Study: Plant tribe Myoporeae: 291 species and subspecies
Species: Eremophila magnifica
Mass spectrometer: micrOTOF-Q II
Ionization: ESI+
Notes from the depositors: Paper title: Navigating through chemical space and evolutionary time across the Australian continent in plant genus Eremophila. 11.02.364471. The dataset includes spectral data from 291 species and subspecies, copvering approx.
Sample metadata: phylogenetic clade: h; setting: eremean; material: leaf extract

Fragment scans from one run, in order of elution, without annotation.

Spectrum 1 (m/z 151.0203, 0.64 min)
strong (>30%): 128.0190 110.0093 68.9816 66.0184
medium (5-30%): 147.0368 129.0169 111.0078 105.0021 96.9848 88.9954 87.9978 86.9932 82.0137 70.9791 69.9837
weak (<5%): 100.0222 68.0129 67.0229

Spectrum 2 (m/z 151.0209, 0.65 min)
strong (>30%): 110.0094 68.9813
medium (5-30%): 128.0193 112.0059 100.0217 96.9871 87.9922 86.9924 82.0140 70.9797 69.9823 66.0182
weak (<5%): 130.0209 129.0211 111.0093 68.0144

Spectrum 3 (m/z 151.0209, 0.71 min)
strong (>30%): 110.0094 68.9815
medium (5-30%): 129.0194 128.0208 96.9884 86.9922 82.0134 70.9782 69.9828 66.0184
weak (<5%): 112.0059 111.0120 87.9920

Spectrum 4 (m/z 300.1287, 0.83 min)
strong (>30%): 121.0653
medium (5-30%): 282.1328 150.0912 122.0667
weak (<5%): 283.1373 162.0752 103.0607

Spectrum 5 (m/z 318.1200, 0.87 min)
strong (>30%): 198.0757 121.0653
medium (5-30%): 122.0662 93.0713
weak (<5%): 219.0438 199.0736 152.1020 116.0766 105.0405

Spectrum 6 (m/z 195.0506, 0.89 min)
strong (>30%): 121.0643 93.0692 91.0526 77.0386
medium (5-30%): 177.0561 149.0602 133.0650 131.0476 122.0693 107.0472 105.0685 105.0436 103.0545 94.0728 81.0684 81.0341 79.0544
weak (<5%): 95.0494

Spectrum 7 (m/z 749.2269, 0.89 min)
strong (>30%): 213.0760 195.0654
medium (5-30%): 357.1193 214.0786 196.0672 177.0546 167.0701 149.0612
weak (<5%): 375.1318 215.0893 197.0777

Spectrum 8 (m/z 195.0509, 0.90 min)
strong (>30%): 121.0650 93.0707 91.0537 77.0380
medium (5-30%): 149.0611 134.0359 122.0720 105.0690 103.0559 81.0690 81.0334 79.0551
weak (<5%): 176.0770 131.0535 95.0485 92.0565 78.0425

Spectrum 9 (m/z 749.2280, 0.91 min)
strong (>30%): 213.0759 195.0659
medium (5-30%): 214.0801 196.0680 177.0547 167.0698 149.0598
weak (<5%): 375.1290 357.1218 197.0780 163.0616

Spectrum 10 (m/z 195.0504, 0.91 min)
strong (>30%): 121.0653 103.0547 93.0712 91.0546 77.0390
medium (5-30%): 177.0528 149.0600 131.0485 122.0665 105.0679 105.0437 95.0497 92.0584 81.0705 81.0320 79.0542
weak (<5%): 78.0425

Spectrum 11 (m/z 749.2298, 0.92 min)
strong (>30%): 213.0760 195.0653
medium (5-30%): 214.0792 196.0681 177.0542 167.0707 149.0601
weak (<5%): 375.1302 357.1205

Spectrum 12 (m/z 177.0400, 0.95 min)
strong (>30%): 105.0680 103.0554 93.0706 91.0535 79.0537 77.0394
medium (5-30%): 161.0585 149.0581 134.0968 133.0699 131.0494 121.0653 118.0431 107.0487 105.0415 95.0500 94.0731 81.0689
